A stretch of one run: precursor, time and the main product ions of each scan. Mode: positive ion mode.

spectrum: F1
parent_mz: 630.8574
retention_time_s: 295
mz_array: [349.1828,133.0867,177.1095,263.1409,283.1064,485.2327,305.1514,583.2342,248.0508,233.0699,608.3428,525.2922,419.7100,136.0760,352.1490,493.1738,231.0738,350.0669]
intensity_array: [1000,974,974,939,931,878,870,861,817,809,783,739,713,696,687,687,669,669]

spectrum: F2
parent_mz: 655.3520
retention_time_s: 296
mz_array: [655.3535,437.2334,653.3401,652.3467,525.2806,133.0849,482.1928,126.0509,652.8553,277.0918,136.0794,132.0988,357.0848,509.1086,375.0776,159.0915,577.2878,243.1163]
intensity_array: [1000,216,187,159,156,150,144,112,107,104,95,91,89,89,87,83,83,79]

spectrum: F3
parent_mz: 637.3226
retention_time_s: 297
mz_array: [344.1721,343.1641,637.3214,345.1735,469.2581,512.2428,470.2638,346.1758,463.1943,200.1386,468.2458,219.1518,469.3191,396.2321,397.2153,136.0736,412.0650,120.0782]
intensity_array: [1000,369,269,244,194,138,100,61,50,48,45,39,36,36,34,33,33,33]

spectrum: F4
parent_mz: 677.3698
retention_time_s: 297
mz_array: [677.3629,133.0861,674.8517,147.0757,674.3545,302.1482,130.1044,331.1707,129.1019,525.2871,675.3618,437.2434,177.1102,287.1468,277.0961,350.1359,330.1384,191.1060]
intensity_array: [1000,170,170,142,136,133,121,109,108,106,98,96,89,87,86,85,82,82]

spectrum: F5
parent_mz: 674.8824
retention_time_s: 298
mz_array: [133.0860,199.0977,136.0723,525.2697,122.0659,276.1399,437.2325,492.0226,481.2652,198.1325,349.1849,551.2535,311.1372,345.7219,393.2179,166.0836,249.1226,314.2031]
intensity_array: [1000,715,615,452,448,434,430,398,393,384,366,366,353,353,353,348,348,348]

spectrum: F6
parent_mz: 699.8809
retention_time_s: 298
mz_array: [699.8779,697.3864,568.2916,215.1342,486.2724,174.1314,330.1637,696.3674,199.1046,601.5019,616.7628,149.0320,120.0822,376.2020,355.0497,659.3280,696.8983,473.4709]
intensity_array: [1000,370,275,265,254,242,242,237,227,224,219,214,206,201,196,196,196,189]

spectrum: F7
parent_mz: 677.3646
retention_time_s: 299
mz_array: [677.3642,133.0871,675.3517,674.3554,674.8520,437.2334,261.1270,99.0463,393.2094,229.1230,349.1852,652.3632,301.1199,217.1084,441.4201,675.0567,243.1219,389.9160]
intensity_array: [1000,192,133,128,127,83,74,68,66,62,61,58,56,50,50,50,49,48]

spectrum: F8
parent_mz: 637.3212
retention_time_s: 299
mz_array: [344.1744,343.1656,345.1729,512.2434,637.3168,469.2576,302.1064,263.1391,271.1436,468.2380,325.1192,155.0813,455.2744,180.1164,305.1669,478.1447,577.5357,291.1707]
intensity_array: [1000,470,364,204,182,166,125,117,117,114,101,99,93,84,79,73,73,71]

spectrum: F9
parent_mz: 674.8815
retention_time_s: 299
mz_array: [133.0876,437.2380,255.1073,349.1781,120.0821,303.1726,327.1962,214.1571,394.2083,236.1046,280.1252,350.1962,300.1471,375.1957,177.1104,279.1346,549.7935,474.2382]
intensity_array: [1000,716,679,628,586,553,502,493,474,470,460,460,456,456,442,442,442,432]

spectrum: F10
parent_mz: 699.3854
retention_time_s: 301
mz_array: [696.8586,309.6631,133.0845,183.0819,349.1829,696.3659,695.5220,481.2592,120.0808,525.2932,175.0927,303.1149,201.1151,349.1492,393.2013,343.1636,465.1729,566.1283]
intensity_array: [1000,688,591,587,571,522,469,466,429,425,421,389,372,372,352,340,332,328]

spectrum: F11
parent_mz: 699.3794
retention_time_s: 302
mz_array: [699.3792,696.3669,697.3740,133.0842,696.8741,393.2094,349.2017,287.1485,481.2523,283.1040,369.1996,365.1850,199.0933,305.1536,229.1541,459.2795,565.2374,349.1755]
intensity_array: [1000,275,203,140,136,99,91,88,76,72,69,67,67,62,59,58,55,54]

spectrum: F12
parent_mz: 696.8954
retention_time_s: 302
mz_array: [133.0856,177.1114,438.2374,437.2363,525.2824,305.1582,120.0807,343.1759,419.2232,481.2566,283.1074,477.2334,188.1007,326.1272,415.2506,177.0576,605.4032,674.8657]
intensity_array: [1000,920,445,420,365,359,356,311,311,308,301,279,276,276,276,272,263,260]

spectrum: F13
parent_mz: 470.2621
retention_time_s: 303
mz_array: [345.1783,470.2620,166.0911,199.1770,147.0588,256.1713,120.0826,346.1841,344.1703,110.0712,129.0974,227.1712,259.7662,126.0903,330.1506,178.0840,437.2277,216.1363]
intensity_array: [1000,525,290,215,206,190,186,178,176,171,169,163,158,149,149,146,136,133]

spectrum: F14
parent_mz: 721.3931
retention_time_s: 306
mz_array: [721.3868,133.0871,719.3862,718.8824,718.3798,199.0964,393.2094,615.3458,203.0954,229.1611,525.2951,258.1399,130.0647,233.1304,230.1566,173.0863,147.0759,366.1384]
intensity_array: [1000,255,224,203,178,166,166,151,135,134,134,130,119,117,108,107,106,103]

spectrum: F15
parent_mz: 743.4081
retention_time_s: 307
mz_array: [743.4044,133.0855,437.2366,740.8899,741.3969,137.0618,177.1133,261.1346,217.1044,393.2095,305.1573,618.3063,270.1852,525.2983,622.8570,740.3955,336.1378,440.2277]
intensity_array: [1000,256,164,160,137,119,117,97,94,90,88,88,87,82,81,80,76,76]

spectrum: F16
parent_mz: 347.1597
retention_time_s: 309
mz_array: [255.1111,240.0907,227.0839,256.1143,297.1196,227.1182,225.0757,210.0976,201.1038,228.1211,241.0894,269.1263,242.1047,146.0894,176.1098,243.1132,162.9264,329.2007]
intensity_array: [1000,361,211,209,209,201,160,128,119,114,94,92,91,89,87,86,76,75]

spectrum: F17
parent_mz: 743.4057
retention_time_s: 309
mz_array: [743.4053,133.0862,741.3954,177.1141,740.4076,120.0817,175.0957,525.2859,261.1349,740.8946,239.1500,331.1819,180.1021,741.8959,523.2717,393.2085,494.2130,537.1030]
intensity_array: [1000,268,131,123,100,99,98,93,92,92,85,84,83,80,79,79,77,76]

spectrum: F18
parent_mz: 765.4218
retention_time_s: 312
mz_array: [765.4161,133.0864,244.1279,147.0806,177.1101,221.1424,763.4042,287.1500,143.1181,437.2368,482.2648,158.9570,45.0605,762.9098,525.2896,762.3937,195.1223,481.2610]
intensity_array: [1000,494,232,215,210,209,184,168,163,158,150,142,132,130,129,129,122,122]

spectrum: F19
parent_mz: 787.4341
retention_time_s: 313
mz_array: [784.9313,785.4130,215.1330,133.0841,177.1103,235.1143,437.2403,569.3209,468.2308,245.1887,507.2823,349.9820,508.6201,323.1157,419.2107,482.2661,785.9156,517.8380]
intensity_array: [1000,791,784,764,743,669,655,649,608,601,581,554,541,513,513,513,513,507]

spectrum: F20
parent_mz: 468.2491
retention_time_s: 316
mz_array: [325.1544,468.2499,343.1651,194.1046,297.1578,168.1014,150.0935,180.1034,120.0808,134.0973,298.1650,321.1898,344.1687,108.0810,422.2709,205.0938,130.0864,175.0903]
intensity_array: [1000,713,674,610,587,516,272,266,261,194,193,190,187,172,166,157,154,150]

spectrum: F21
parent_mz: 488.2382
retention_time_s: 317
mz_array: [345.1447,346.1472,410.2029,285.1219,138.0546,180.0993,470.2352,452.2217,136.0747,281.1234,348.1308,126.0893,273.1261,287.1409,327.1308,353.1707,227.1778,306.1509]
intensity_array: [1000,203,107,88,58,51,46,44,44,44,44,43,43,43,40,40,39,37]

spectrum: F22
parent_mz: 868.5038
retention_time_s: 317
mz_array: [868.5016,511.9655,442.1478,455.1235,731.3475,313.1464,189.0891,443.2938,460.0388,157.1429,243.1760,318.1505,582.2563,610.5406,177.1082,226.1244,443.2101,576.1474]
intensity_array: [1000,99,96,93,89,87,81,81,81,79,79,79,79,79,78,78,78,78]

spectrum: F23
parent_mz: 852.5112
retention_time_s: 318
mz_array: [852.5115,850.5027,823.4459,463.8882,669.3271,507.2943,146.1685,417.2196,650.5059,806.5358,455.1363,178.1387,671.5042,765.7098,805.5594,97.0667,185.1619,265.1105]
intensity_array: [1000,22,17,15,15,14,13,13,13,13,12,12,12,12,12,12,12,12]

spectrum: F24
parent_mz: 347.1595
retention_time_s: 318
mz_array: [255.1132,297.1223,227.1184,243.1108,256.1199,239.0858,242.1028,257.1243,244.1229,241.0905,210.0905,285.1188,162.0559,136.0768,195.0975,189.1218,237.1041,270.1265]
intensity_array: [1000,199,154,149,140,129,123,121,112,108,107,106,102,95,88,84,79,78]

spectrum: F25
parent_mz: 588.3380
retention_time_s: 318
mz_array: [173.1285,120.0819,227.1026,279.1683,217.1344,129.1028,245.1274,326.1667,201.1251,132.1019,195.1132,121.0805,229.1519,280.1681,199.1069,471.2604,423.2161,218.1319]
intensity_array: [1000,439,319,216,207,195,192,182,180,157,142,141,132,131,130,125,124,123]

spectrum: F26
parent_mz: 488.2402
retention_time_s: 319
mz_array: [345.1442,285.1270,346.1437,126.0918,279.0966,347.1459,286.1246,140.0704,148.0708,180.1055,359.0616,206.0444,379.8286,331.2139,132.0777,267.1159,298.8667,410.2057]
intensity_array: [1000,198,179,162,152,152,142,124,123,121,118,116,114,113,104,103,103,102]

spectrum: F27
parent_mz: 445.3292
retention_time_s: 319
mz_array: [430.3315,273.2215,431.3356,428.3183,429.3181,412.3223,147.1158,137.0628,305.1154,255.2083,140.1095,161.1349,186.0917,411.2996,156.1006,430.4142,100.0753,180.1000]
intensity_array: [1000,161,159,143,90,63,60,60,59,57,55,53,52,51,49,44,43,42]

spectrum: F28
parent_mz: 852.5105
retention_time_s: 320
mz_array: [852.5125,299.1457,130.0663,758.3257,112.0491,563.1639,715.8321,850.9808,215.0986,490.5792,712.3847,589.1078,613.3475,270.1267,629.7425,261.1241,374.1406,787.8316]
intensity_array: [1000,36,27,26,26,26,25,25,25,25,25,25,25,24,24,23,23,23]

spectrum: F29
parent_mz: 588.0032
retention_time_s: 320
mz_array: [173.1285,120.0815,227.1055,217.1357,215.1399,344.1878,129.1026,343.1637,245.1322,326.1697,201.1245,186.1294,279.1702,229.1528,174.1339,218.1341,390.2177,183.1446]
intensity_array: [1000,637,522,341,262,231,209,209,201,192,170,140,134,132,131,129,122,120]

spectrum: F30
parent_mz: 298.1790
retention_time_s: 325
mz_array: [166.0884,285.1590,212.1290,271.1434,180.1008,198.1164,126.0927,225.1404,160.0749,211.1210,124.0756,286.1629,134.0964,257.1263,226.1437,270.1332,273.1562,272.1501]
intensity_array: [1000,695,576,558,469,439,384,349,313,300,269,250,242,211,193,188,172,170]

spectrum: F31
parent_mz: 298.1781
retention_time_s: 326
mz_array: [166.0862,285.1588,211.1217,213.1372,271.1461,126.0918,272.1507,225.1402,198.1116,226.1468,178.0845,152.0713,96.0836,132.0809,153.0728,212.1295,273.1613,134.0928]
intensity_array: [1000,864,621,498,434,413,375,371,318,301,276,257,240,222,216,201,195,194]

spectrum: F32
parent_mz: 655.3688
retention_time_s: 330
mz_array: [498.2599,499.2637,492.2430,617.3232,358.1512,228.1337,301.1529,344.1450,303.1905,194.0826,303.1679,411.3999,201.1234,591.3185,467.2391,142.0666,359.1595,592.3143]
intensity_array: [1000,972,371,340,317,284,275,239,235,230,230,228,225,209,202,188,185,183]

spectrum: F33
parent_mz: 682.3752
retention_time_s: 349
mz_array: [682.3766,275.1761,664.3692,136.0738,595.3474,120.0771,441.1822,362.1246,301.1454,305.1601,251.1347,545.3051,208.0950,525.9932,591.3464,579.5344,372.2615,327.1295]
intensity_array: [1000,314,284,230,218,206,184,170,168,164,160,158,144,144,144,140,138,136]

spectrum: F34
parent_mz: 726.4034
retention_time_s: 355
mz_array: [227.1010,395.2614,296.1944,595.3335,159.0932,386.1847,472.2944,263.1456,129.1064,326.1700,475.2212,584.3183,197.1294,228.1049,249.1313,230.1171,275.1244,343.1810]
intensity_array: [1000,352,345,314,291,281,279,274,272,272,267,267,265,265,262,239,225,213]

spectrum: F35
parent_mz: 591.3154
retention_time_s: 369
mz_array: [466.2345,464.2183,465.2214,299.1375,467.2370,297.1228,300.1389,589.3055,447.2134,301.1539,392.1947,406.2029,421.2336,348.2058,422.2279,591.3203,343.1331,469.2389]
intensity_array: [1000,933,542,408,344,240,240,215,189,168,168,164,152,147,147,144,138,138]

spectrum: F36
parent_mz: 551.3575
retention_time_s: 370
mz_array: [426.2728,301.1908,300.1844,549.3423,551.3583,425.2604,427.2760,424.2588,180.1039,468.2566,302.1907,299.1815,426.7647,218.1054,301.2369,363.7511,229.1939,231.1195]
intensity_array: [1000,941,508,447,438,291,283,271,217,184,164,161,146,142,137,135,132,130]

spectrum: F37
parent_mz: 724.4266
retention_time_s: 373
mz_array: [724.4244,595.3491,275.1713,470.2632,293.1830,276.1767,150.0929,226.1179,510.3150,130.0748,455.2072,507.3736,161.9707,428.5190,471.3663,245.1104,360.0633,429.1570]
intensity_array: [1000,286,222,196,194,190,177,161,161,155,151,145,143,143,141,139,139,137]

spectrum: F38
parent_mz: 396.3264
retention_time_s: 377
mz_array: [396.3229,241.1125,243.0981,318.1678,381.1152,239.0966,315.7826,176.9757,285.0103,218.9161,167.1110,245.0781,376.2145,275.1220,279.1115,137.0207,207.1069,288.0519]
intensity_array: [1000,224,200,177,177,161,151,149,149,147,143,143,143,137,137,135,135,135]

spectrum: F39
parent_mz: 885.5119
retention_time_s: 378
mz_array: [885.5101,591.3150,760.4306,343.1630,450.6981,468.2575,570.4497,506.1850,725.6271,159.0873,213.0823,537.6548,804.5206,229.1531,576.3710,140.9693,466.2452,534.5757]
intensity_array: [1000,181,166,155,136,131,129,123,121,117,117,117,113,109,109,107,107,105]

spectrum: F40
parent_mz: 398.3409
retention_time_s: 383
mz_array: [398.3413,295.1882,339.2174,266.1351,262.8765,277.0992,396.3307,359.2568,173.1335,331.2068,108.0886,189.0915,201.0472,334.3047,147.1166,237.1595,348.2246,388.2142]
intensity_array: [1000,137,137,112,104,101,95,93,92,88,83,83,83,81,78,77,77,77]

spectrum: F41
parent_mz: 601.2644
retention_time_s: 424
mz_array: [299.1392,300.1407,303.1348,285.1291,140.0743,339.2192,305.1620,357.2208,149.0234,207.1074,349.0905,449.7628,233.0457,297.1136,201.1550,402.0203,151.9295,370.6688]
intensity_array: [1000,240,219,190,182,152,151,145,143,141,141,139,138,136,134,132,130,130]

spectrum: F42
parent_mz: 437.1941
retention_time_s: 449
mz_array: [437.1927,156.0795,287.1221,247.9355,107.0930,420.3178,243.1203,335.2037,372.2542,252.1725,323.1266,170.9647,293.1693,261.0625,318.2145,353.2024,396.6693,426.9497]
intensity_array: [1000,161,132,129,127,124,121,121,121,119,119,117,114,112,112,112,112,112]

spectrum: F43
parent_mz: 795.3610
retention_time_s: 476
mz_array: [409.1725,410.1744,437.1953,710.0940,304.1742,379.2762,364.1839,557.1395,456.1933,201.1155,271.2318,731.3266,383.2173,742.8645,360.2144,376.2001,566.1958,115.0716]
intensity_array: [1000,469,266,212,167,163,161,161,158,146,141,141,137,137,135,135,135,133]

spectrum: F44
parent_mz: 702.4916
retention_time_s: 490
mz_array: [288.2919,270.2806,437.1921,289.2878,438.1947,141.9291,252.2656,326.0583,189.1134,474.1803,489.1357,338.0989,542.6022,642.8367,553.6968,251.0811,621.0956,151.0777]
intensity_array: [1000,854,648,274,247,145,145,140,138,136,131,129,129,129,126,124,124,122]

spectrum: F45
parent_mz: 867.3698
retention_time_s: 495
mz_array: [453.1665,454.1743,437.1870,455.1717,453.2321,193.0842,644.7794,161.0970,304.1661,231.0892,400.0573,439.1995,186.0862,424.2717,630.1750,249.0007,301.1078,425.3861]
intensity_array: [1000,272,195,152,63,52,49,47,46,42,42,42,42,42,42,41,41,41]

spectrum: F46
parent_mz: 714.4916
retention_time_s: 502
mz_array: [282.2777,283.2827,300.2911,437.1888,252.2682,301.2913,211.2047,284.2895]
intensity_array: [1000,207,129,71,64,59,46,38]

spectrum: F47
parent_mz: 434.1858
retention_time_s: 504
mz_array: [119.0860,135.0812,166.0386,107.0863,303.1196,144.0247,120.0887,229.0943,111.0455,185.0108,175.0432,203.0190,401.3515,158.0928,91.0605,431.2548,233.0750,173.1025]
intensity_array: [1000,708,572,412,389,316,207,137,123,119,118,118,116,114,110,105,103,84]

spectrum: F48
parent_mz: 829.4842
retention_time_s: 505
mz_array: [437.1924,438.1973,440.2027,383.3277,119.0877,439.1978,438.2875,567.1516,357.2962,166.0391,695.3244,299.9917,141.0192,439.2607,167.0472,295.1645,136.0762,158.0489]
intensity_array: [1000,307,100,66,62,56,50,47,43,41,38,34,33,33,32,32,32,32]

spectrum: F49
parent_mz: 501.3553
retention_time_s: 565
mz_array: [501.3577,313.2725,293.1800,379.2796,115.1250,314.2796,397.2445,429.8677,459.2478,499.3480,121.0660,305.8596,173.0504,234.2066,273.8870,98.9877,158.9651,163.0815]
intensity_array: [1000,133,120,87,83,83,82,82,82,75,73,67,65,65,65,64,64,64]

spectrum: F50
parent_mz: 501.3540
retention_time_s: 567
mz_array: [501.3570,313.2754,203.0797,188.0905,380.1859,202.1658,443.2673,205.1585,385.2151,257.1532,264.2685,348.2314,314.1082,349.2878,164.0423,247.1742,364.1577,212.0510]
intensity_array: [1000,174,153,131,119,118,118,117,114,109,108,106,102,102,100,100,100,97]

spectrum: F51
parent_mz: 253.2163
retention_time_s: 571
mz_array: [196.1013,189.0941,188.0864,205.1031,226.1114,181.0791,203.1079,180.0720,217.1075,117.9964,182.0829,197.1069,233.0993,109.1041,200.0855,214.1116,167.0680,183.0960]
intensity_array: [1000,538,460,392,334,256,234,135,135,129,128,125,122,97,94,91,90,86]

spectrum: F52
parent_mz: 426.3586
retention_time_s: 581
mz_array: [426.3550,144.1030,337.1935,247.2444,255.1561,135.1164,311.2212,297.2106,319.1939,333.1694,329.2444,163.1474,107.0891,136.0387,103.0409,160.9762,367.2840,181.1602]
intensity_array: [1000,314,235,209,176,172,165,146,143,143,141,135,132,112,111,111,111,109]

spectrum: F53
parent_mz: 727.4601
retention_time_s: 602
mz_array: [727.4594,449.1985,335.1944,489.2611,258.1102,301.1435,278.1568,347.6737,616.3511,121.0691,297.0602,332.2209,394.2469,297.0966,268.8833,690.4223,287.0148,438.2035]
intensity_array: [1000,48,46,45,40,40,39,38,38,38,37,35,35,34,33,33,33,33]

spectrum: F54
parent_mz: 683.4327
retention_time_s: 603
mz_array: [683.4333,415.2520,133.0873,292.2242,380.3214,408.3263,301.1385,285.0918,168.0997,420.7037,225.1306,491.2705,118.0502,299.2487,558.0573,162.0170,279.0526,400.9373]
intensity_array: [1000,56,54,43,39,38,37,35,34,34,33,33,32,31,31,31,31,31]

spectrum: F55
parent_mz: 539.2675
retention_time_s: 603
mz_array: [539.2655,480.2536,481.2569,452.2116,301.1420,451.2010,479.2381,297.0624,121.0706,208.0412,337.2291,99.1182,112.1080,197.0088,203.1420,261.0983,412.7042,221.1518]
intensity_array: [1000,63,45,41,40,33,33,32,31,30,30,29,29,29,28,27,25,25]

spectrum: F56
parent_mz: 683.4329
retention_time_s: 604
mz_array: [683.4308,419.2292,308.2279,429.4019,473.0011,401.8015,294.0075,378.1924,572.7470,136.9351,203.1703,213.0395,274.9329,365.1445,402.2199,355.1146,171.0636,240.1113]
intensity_array: [1000,57,39,38,37,34,34,34,34,33,33,33,33,33,33,32,32,32]

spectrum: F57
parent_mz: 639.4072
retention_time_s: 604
mz_array: [639.4083,363.2154,301.1414,341.2099,352.1628,155.0126,365.1344,140.0532,215.0956,352.2421,155.0918,205.0948,375.1909,427.1805,136.9304,601.1589,320.2224,133.0827]
intensity_array: [1000,107,76,49,42,42,38,38,36,34,33,33,33,32,32,31,31,30]

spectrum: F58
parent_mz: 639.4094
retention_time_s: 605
mz_array: [639.4094,363.2150,301.1350,307.2304,343.2288,359.1788,364.2182,122.0684,362.1837,211.1374,379.6508,492.2575,330.7933,477.2424,343.0705,365.1746,510.2135,313.2084]
intensity_array: [1000,348,54,35,33,31,31,30,30,27,26,26,26,25,25,24,24,23]

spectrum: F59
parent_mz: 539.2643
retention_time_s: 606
mz_array: [539.2657,480.2644,301.1404,480.2361,480.2503,249.9177,510.2404,127.1157,429.1420,253.0953,451.1964,252.2927,340.7402,358.2338,511.2330,182.9920,184.0800,145.0174]
intensity_array: [1000,123,92,77,63,56,55,48,46,46,45,43,43,43,42,41,40,39]

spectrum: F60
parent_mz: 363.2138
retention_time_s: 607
mz_array: [363.2116,341.1982,193.1259,309.1861,108.0931,165.1591,125.0022,133.1009,173.1373,248.8347,177.9718,257.1368,275.1551,322.9160,242.1142,194.0441,324.9516,355.2116]
intensity_array: [1000,149,146,129,125,120,117,117,117,117,114,114,114,114,112,105,105,105]

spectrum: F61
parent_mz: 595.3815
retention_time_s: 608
mz_array: [595.3821,319.2258,301.1415,320.2223,128.1059,357.1661,314.2169,156.0721,149.0233,423.8955,220.0798,318.2998,431.4510,420.2244,509.2704,109.0996,216.9681,321.2502]
intensity_array: [1000,246,103,72,39,35,33,31,30,29,27,27,26,26,26,24,24,24]

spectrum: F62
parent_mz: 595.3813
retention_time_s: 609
mz_array: [595.3808,319.2234,301.1407,320.2268,331.1674,345.1750,317.1117,327.2244,470.2600,266.1201,313.2111,305.7170,295.0856,319.1412,335.2117,353.2106,122.0597,157.1333]
intensity_array: [1000,365,171,56,43,43,43,42,39,36,36,35,34,34,34,34,34,34]

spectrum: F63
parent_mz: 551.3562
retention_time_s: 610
mz_array: [551.3562,451.2186,466.2448,186.0884,213.9633,184.0719,453.2632,185.1255,191.8907,199.1004,423.3122,395.1635,540.2752,271.1949,215.0929,415.3376,292.0071,425.1988]
intensity_array: [1000,52,48,40,34,33,30,25,25,24,22,22,22,21,21,21,20,20]

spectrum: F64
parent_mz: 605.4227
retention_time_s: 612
mz_array: [605.4238,327.2311,301.1432,307.2211,319.2244,302.1434,95.0868,321.2348,135.0853,164.0729,391.0646,262.2464,333.1261,345.8230,457.7321,115.0781,530.1154,143.1138]
intensity_array: [1000,701,221,199,146,143,129,97,92,90,85,84,79,79,79,78,77,76]

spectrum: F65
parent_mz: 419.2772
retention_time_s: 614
mz_array: [419.2785,293.1316,133.1035,257.0864,114.0654,190.2093,197.0213,204.1434,225.0861,313.2142,149.0257,229.1992,189.1662,220.0714,239.0623,382.1187,135.1186,147.1214]
intensity_array: [1000,123,114,97,65,62,61,61,61,61,60,60,59,59,59,59,58,58]

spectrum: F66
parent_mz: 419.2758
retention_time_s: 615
mz_array: [419.2746,293.1320,160.9737,258.9604,140.0690,127.1449,189.0916,281.1785,339.2197,200.0853,202.0639,317.9562,357.2230,308.2139,151.9933,233.0914,373.1991,383.3231]
intensity_array: [1000,84,70,69,64,56,56,56,55,53,53,52,52,51,49,49,49,49]

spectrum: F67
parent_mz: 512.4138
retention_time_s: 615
mz_array: [339.2888,198.9745,340.2935,265.2541,327.2005,155.0107,177.1103,339.2328,133.0860,135.1160,341.3025,214.0852,111.1189,98.9845,189.0376,261.1079,213.1613,142.9354]
intensity_array: [1000,479,340,232,230,220,218,212,196,187,183,179,175,173,155,155,141,139]

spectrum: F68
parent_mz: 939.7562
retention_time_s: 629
mz_array: [639.4898,640.4929,357.2321,339.2218,375.2431,358.2351,641.4963,340.2251,376.2459]
intensity_array: [1000,418,354,216,144,79,78,43,34]

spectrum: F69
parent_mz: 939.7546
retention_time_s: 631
mz_array: [639.4884,640.4907,357.2318,339.2210,375.2414,641.4924,358.2344,340.2241,376.2451]
intensity_array: [1000,441,427,197,142,95,69,42,33]

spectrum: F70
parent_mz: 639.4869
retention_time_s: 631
mz_array: [339.2212,357.2320,375.2400,639.4887,321.2106,358.2319,340.2234,337.2724,323.2541,341.2100,322.2086,337.1826,341.1682,343.2271,357.1249,313.2716,323.2019,337.2097]
intensity_array: [1000,971,471,328,246,194,188,184,125,102,86,67,63,55,51,43,41,38]

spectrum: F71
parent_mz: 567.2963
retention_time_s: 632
mz_array: [567.2970,508.2838,509.2855,479.2465,552.2736,510.2968,537.2505,539.2596,480.2482,551.2695,549.2780,507.2672,538.2551,149.1363,450.2683,327.2355,494.2646,483.4412]
intensity_array: [1000,47,26,20,19,11,10,9,9,9,8,8,8,7,7,6,6,6]

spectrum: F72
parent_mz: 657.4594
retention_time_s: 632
mz_array: [355.1912,337.1801,336.1758,339.1810,359.2553,356.1956,338.1843,271.0846,299.1133,357.1932,373.1935,335.1657,189.0060,354.1956,199.0268,657.4529,185.0099,340.1869]
intensity_array: [1000,698,261,231,221,190,179,177,142,140,128,119,99,99,98,97,93,91]

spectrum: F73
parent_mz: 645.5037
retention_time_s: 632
mz_array: [345.2374,346.2401,343.2217,344.2220,349.1842,381.2079]
intensity_array: [1000,269,167,35,32,31]

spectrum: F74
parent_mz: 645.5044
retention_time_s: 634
mz_array: [345.2366,346.2411,343.2213,347.2429,327.2263,344.2261,323.2896,361.2236,363.2032,287.2769,342.2099,359.2351,349.1754,349.1995,135.1192]
intensity_array: [1000,302,165,86,65,63,54,47,37,36,35,33,32,32,31]

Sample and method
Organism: Homo sapiens
MS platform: maXis
Study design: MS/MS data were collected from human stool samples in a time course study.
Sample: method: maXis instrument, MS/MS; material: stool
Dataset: Human Stool Study from Human Stool
